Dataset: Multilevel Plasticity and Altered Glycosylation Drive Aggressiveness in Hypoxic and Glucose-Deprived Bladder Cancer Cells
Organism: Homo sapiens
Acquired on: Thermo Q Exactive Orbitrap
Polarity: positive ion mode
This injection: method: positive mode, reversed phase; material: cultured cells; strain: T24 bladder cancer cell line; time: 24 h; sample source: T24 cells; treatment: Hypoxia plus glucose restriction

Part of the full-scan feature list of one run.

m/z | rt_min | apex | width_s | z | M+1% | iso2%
91.0281 | 8.93 | 5.0e4 | 17 | - | - | -
502.4403 | 8.95 | 6.0e4 | 21 | - | - | -
611.1837 | 8.95 | 5.2e4 | 19 | - | - | -
319.1516 | 8.95 | 5.1e4 | 24 | - | - | -
538.1625 | 8.95 | 5.0e4 | 75 | - | - | -
324.2531 | 8.97 | 2.7e5 | 7 | - | - | -
149.0327 | 8.97 | 2.4e5 | 11 | - | - | -
307.2265 | 8.97 | 2.4e5 | 7 | - | - | -
90.0919 | 8.97 | 7.5e4 | 92 | - | - | -
206.1176 | 8.97 | 5.6e4 | 7 | - | - | -
81.3943 | 8.97 | 5.5e4 | 20 | - | - | -
514.4827 | 8.99 | 6.4e4 | 141 | - | - | -
178.1590 | 8.99 | 4.7e4 | 9 | - | - | -
175.0815 | 8.99 | 4.6e4 | 16 | - | - | -
135.0442 | 8.99 | 4.2e4 | 23 | - | - | -
283.2241 | 9.02 | 2.6e5 | 8 | - | - | -
278.2689 | 9.02 | 2.4e5 | 8 | - | - | -
136.0162 | 9.02 | 1.4e5 | 80 | - | - | -
107.0707 | 9.02 | 1.2e5 | 15 | - | - | -
327.2506 | 9.02 | 8.8e4 | 8 | - | - | -
89.0603 | 9.02 | 7.7e4 | 99 | - | - | -
366.3215 | 9.02 | 7.6e4 | 5 | - | - | -
164.1264 | 9.02 | 5.9e4 | 58 | - | - | -
398.7617 | 9.02 | 5.6e4 | 24 | - | - | -
352.2458 | 9.04 | 1.9e5 | 5 | - | - | -
152.1069 | 9.04 | 8.3e4 | 5 | - | - | -
255.2318 | 9.04 | 6.4e4 | 54 | - | - | -
124.0759 | 9.04 | 5.4e4 | 37 | - | - | -
195.1017 | 9.04 | 4.9e4 | 35 | - | - | -
139.0807 | 9.04 | 4.7e4 | 9 | - | - | -
424.3632 | 9.04 | 4.5e4 | 20 | - | - | -
139.0753 | 9.04 | 4.4e4 | 16 | - | - | -
170.1176 | 9.06 | 3.2e5 | 7 | - | - | -
153.0910 | 9.06 | 2.3e5 | 7 | - | - | -
273.2058 | 9.06 | 1.9e5 | 7 | - | - | -
468.3892 | 9.06 | 5.5e4 | 19 | - | - | -
149.1324 | 9.06 | 5.2e4 | 19 | - | - | -
185.1537 | 9.06 | 5.0e4 | 20 | - | - | -
97.0653 | 9.06 | 4.9e4 | 27 | - | - | -
228.2321 | 9.08 | 2.7e5 | 7 | - | - | -
336.3105 | 9.08 | 1.3e5 | 12 | - | - | -
136.0172 | 9.08 | 1.1e5 | 21 | - | - | -
179.1179 | 9.08 | 7.1e4 | 70 | - | - | -
157.1047 | 9.08 | 6.1e4 | 75 | - | - | -
319.2840 | 9.08 | 5.5e4 | 8 | - | - | -
275.2581 | 9.08 | 5.3e4 | 11 | - | - | -
380.3372 | 9.08 | 4.8e4 | 12 | - | - | -
128.1435 | 9.08 | 4.6e4 | 27 | - | - | -
147.0805 | 9.08 | 4.5e4 | 34 | - | - | -
436.3548 | 9.11 | 1.7e5 | 14 | - | - | -
590.4253 | 9.11 | 9.1e4 | 7 | - | - | -
211.1692 | 9.11 | 4.4e4 | 12 | - | - | -
546.3998 | 9.15 | 1.4e5 | 7 | - | - | -
502.3734 | 9.17 | 1.2e5 | 7 | - | - | -
149.0183 | 9.17 | 9.6e4 | 26 | - | - | -
123.0555 | 9.17 | 5.1e4 | 88 | - | - | -
141.0368 | 9.17 | 4.5e4 | 23 | - | - | -
458.3475 | 9.20 | 1.1e5 | 7 | - | - | -
157.0835 | 9.20 | 7.0e4 | 77 | - | - | -
155.1066 | 9.22 | 2.3e5 | 8 | - | - | -
326.2687 | 9.22 | 1.6e5 | 7 | - | - | -
370.2951 | 9.22 | 1.3e5 | 8 | - | - | -
299.2579 | 9.22 | 1.1e5 | 14 | - | - | -
414.3212 | 9.22 | 9.9e4 | 5 | - | - | -
369.1250 | 9.22 | 7.9e4 | 11 | - | - | -
137.0961 | 9.22 | 7.8e4 | 81 | - | - | -
331.2241 | 9.22 | 7.0e4 | 7 | - | - | -
84.5089 | 9.22 | 5.1e4 | 45 | - | - | -
197.1537 | 9.22 | 4.9e4 | 26 | - | - | -
321.2401 | 9.22 | 4.8e4 | 16 | - | - | -
178.1590 | 9.22 | 3.9e4 | 9 | - | - | -
188.1282 | 9.24 | 2.6e5 | 5 | - | - | -
170.1176 | 9.24 | 1.7e5 | 7 | - | - | -
352.2458 | 9.24 | 1.3e5 | 5 | - | - | -
718.5358 | 9.24 | 4.7e4 | 33 | - | - | -
724.5259 | 9.24 | 4.2e4 | 27 | - | - | -
300.2533 | 9.26 | 6.1e4 | 5 | - | - | -
528.4984 | 9.29 | 1.0e5 | 162 | - | - | -
498.4600 | 9.29 | 4.6e4 | 27 | - | - | -
84.5077 | 9.31 | 5.7e4 | 65 | - | - | -
488.4248 | 9.31 | 4.0e4 | 22 | - | - | -
186.1853 | 9.31 | 3.9e4 | 8 | - | - | -
291.2315 | 9.33 | 9.8e4 | 11 | - | - | -
177.1637 | 9.33 | 5.6e4 | 45 | - | - | -
138.0281 | 9.33 | 4.8e4 | 10 | - | - | -
450.4094 | 9.33 | 4.7e4 | 26 | - | - | -
572.5187 | 9.33 | 3.8e4 | 7 | - | - | -
279.2825 | 9.33 | 3.7e4 | 11 | - | - | -
322.2738 | 9.38 | 9.1e4 | 7 | - | - | -
305.2472 | 9.38 | 7.6e4 | 22 | - | - | -
117.0913 | 9.38 | 3.9e4 | 12 | - | - | -
138.0913 | 9.42 | 6.5e4 | 91 | - | - | -
178.1589 | 9.42 | 4.2e4 | 14 | - | - | -
523.5072 | 9.45 | 4.9e4 | 56 | - | - | -
755.5370 | 9.45 | 4.8e4 | 23 | - | - | -
354.2847 | 9.45 | 3.7e4 | 20 | - | - | -
658.5084 | 9.47 | 5.2e4 | 27 | - | - | -
533.4542 | 9.47 | 4.4e4 | 16 | - | - | -
466.3289 | 9.49 | 2.8e5 | 8 | 1 | 26 | -
172.1154 | 9.49 | 2.1e5 | 10 | - | - | -
675.5418 | 9.49 | 1.3e5 | 82 | 1 | 52 | -
383.0702 | 9.49 | 1.1e5 | 8 | - | - | -
424.0965 | 9.49 | 8.2e4 | 5 | - | - | -
249.1847 | 9.49 | 4.7e4 | 12 | - | - | -
467.4441 | 9.49 | 4.5e4 | 20 | - | - | -
139.0752 | 9.49 | 4.0e4 | 15 | - | - | -
425.2142 | 9.51 | 2.0e5 | 5 | - | - | -
329.1592 | 9.51 | 7.0e4 | 5 | - | - | -
563.5383 | 9.51 | 4.4e4 | 22 | - | - | -
505.4596 | 9.51 | 4.0e4 | 14 | - | - | -
293.2472 | 9.54 | 2.5e5 | 14 | 1 | 24 | -
447.3467 | 9.54 | 6.0e4 | 88 | - | - | -
113.0965 | 9.54 | 5.5e4 | 42 | - | - | -
147.0805 | 9.56 | 4.3e4 | 12 | - | - | -
114.0981 | 9.56 | 3.7e4 | 18 | - | - | -
147.9836 | 9.56 | 3.4e4 | 11 | - | - | -
336.3257 | 9.58 | 2.1e5 | 7 | - | - | -
171.1380 | 9.58 | 1.9e5 | 14 | - | - | -
289.2371 | 9.58 | 1.3e5 | 5 | - | - | -
556.4414 | 9.58 | 1.1e5 | 7 | - | - | -
614.4811 | 9.58 | 8.3e4 | 31 | - | - | -
174.1152 | 9.58 | 4.0e4 | 14 | - | - | -
228.2321 | 9.60 | 3.0e5 | 10 | - | - | -
523.2455 | 9.60 | 2.9e5 | 5 | - | - | -
507.2715 | 9.60 | 2.6e5 | 5 | - | - | -
570.4569 | 9.60 | 1.3e5 | 27 | - | - | -
149.0961 | 9.60 | 8.1e4 | 84 | - | - | -
193.1588 | 9.60 | 5.3e4 | 77 | - | - | -
512.4148 | 9.63 | 1.1e5 | 7 | - | - | -
511.5072 | 9.63 | 4.8e4 | 39 | - | - | -
725.5559 | 9.63 | 4.6e4 | 29 | - | - | -
125.0000 | 9.63 | 4.6e4 | 18 | - | - | -
97.0653 | 9.63 | 4.2e4 | 15 | - | - | -
149.0184 | 9.65 | 7.1e4 | 23 | - | - | -
331.0020 | 9.65 | 4.9e4 | 35 | - | - | -
705.5255 | 9.65 | 4.9e4 | 58 | - | - | -
206.1176 | 9.65 | 4.0e4 | 11 | - | - | -
114.0857 | 9.65 | 3.6e4 | 20 | - | - | -
199.1693 | 9.67 | 2.5e5 | 7 | - | - | -
482.4049 | 9.67 | 2.1e5 | 31 | 1 | 28 | -
111.1172 | 9.67 | 2.0e5 | 8 | - | - | -
526.4306 | 9.67 | 1.9e5 | 31 | 1 | 30 | -
424.3630 | 9.67 | 1.8e5 | 8 | - | - | -
300.2895 | 9.67 | 1.7e5 | 5 | - | - | -
468.3892 | 9.67 | 1.3e5 | 8 | - | - | -
537.5234 | 9.67 | 4.9e4 | 50 | - | - | -
590.4960 | 9.67 | 4.2e4 | 11 | - | - | -
550.5094 | 9.67 | 3.9e4 | 8 | - | - | -
336.3105 | 9.69 | 3.3e5 | 7 | - | - | -
292.2843 | 9.69 | 3.0e5 | 7 | - | - | -
319.2840 | 9.69 | 2.5e5 | 7 | - | - | -
380.3369 | 9.69 | 2.4e5 | 7 | - | - | -
297.2399 | 9.69 | 1.9e5 | 10 | - | - | -
350.3262 | 9.69 | 1.2e5 | 43 | - | - | -
363.3102 | 9.69 | 1.0e5 | 7 | - | - | -
754.5336 | 9.69 | 8.9e4 | 81 | - | - | -
551.5384 | 9.69 | 6.2e4 | 81 | - | - | -
185.1147 | 9.69 | 5.7e4 | 71 | - | - | -
594.5267 | 9.69 | 4.2e4 | 12 | - | - | -
438.3787 | 9.72 | 2.0e5 | 30 | 1 | 29 | -
783.5692 | 9.72 | 9.0e4 | 80 | - | - | -
306.3000 | 9.72 | 5.7e4 | 14 | - | - | -
558.5026 | 9.72 | 4.8e4 | 30 | - | - | -
194.0799 | 9.72 | 4.7e4 | 12 | - | - | -
165.1136 | 9.72 | 4.6e4 | 24 | - | - | -
186.1853 | 9.72 | 4.4e4 | 12 | - | - | -
536.5186 | 9.74 | 1.5e5 | 169 | - | - | -
394.3527 | 9.74 | 1.5e5 | 29 | - | - | -
289.2735 | 9.74 | 9.6e4 | 29 | - | - | -
333.2997 | 9.74 | 7.2e4 | 37 | - | - | -
809.5853 | 9.74 | 6.9e4 | 95 | - | - | -
86.0607 | 9.74 | 4.3e4 | 49 | - | - | -
377.3261 | 9.76 | 5.0e4 | 12 | - | - | -
165.0911 | 9.76 | 4.2e4 | 16 | - | - | -
120.0891 | 9.76 | 3.7e4 | 12 | - | - | -
720.5516 | 9.79 | 9.9e4 | 103 | 1 | 45 | -
770.6014 | 9.79 | 4.1e4 | 12 | - | - | -
704.5223 | 9.81 | 1.1e5 | 128 | - | - | -
352.3056 | 9.81 | 7.2e4 | 8 | - | - | -
271.1878 | 9.83 | 2.0e5 | 103 | - | - | -
515.3511 | 9.83 | 1.4e5 | 7 | - | - | -
245.1359 | 9.83 | 1.1e5 | 77 | - | - | -
537.3329 | 9.83 | 9.5e4 | 7 | - | - | -
385.2879 | 9.83 | 6.4e4 | 7 | - | - | -
525.5230 | 9.83 | 4.8e4 | 58 | - | - | -
117.0914 | 9.85 | 5.8e4 | 24 | - | - | -
716.5568 | 9.85 | 5.1e4 | 24 | - | - | -
189.1103 | 9.85 | 4.8e4 | 57 | - | - | -
508.3761 | 9.88 | 2.9e5 | 15 | 1 | 31 | -
363.1717 | 9.88 | 2.7e5 | 7 | - | - | -
781.5544 | 9.88 | 8.9e4 | 100 | - | - | -
124.0759 | 9.88 | 4.6e4 | 8 | - | - | -
207.1744 | 9.88 | 3.8e4 | 18 | - | - | -
522.5031 | 9.90 | 1.5e5 | 173 | - | - | -
705.5822 | 9.90 | 1.3e5 | 64 | - | - | -
97.0653 | 9.90 | 4.0e4 | 11 | - | - | -
747.5707 | 9.92 | 1.6e5 | 115 | - | - | -
510.3932 | 9.92 | 4.7e4 | 8 | - | - | -
136.0049 | 9.94 | 5.5e4 | 11 | - | - | -
540.5508 | 9.94 | 4.7e4 | 15 | - | - | -
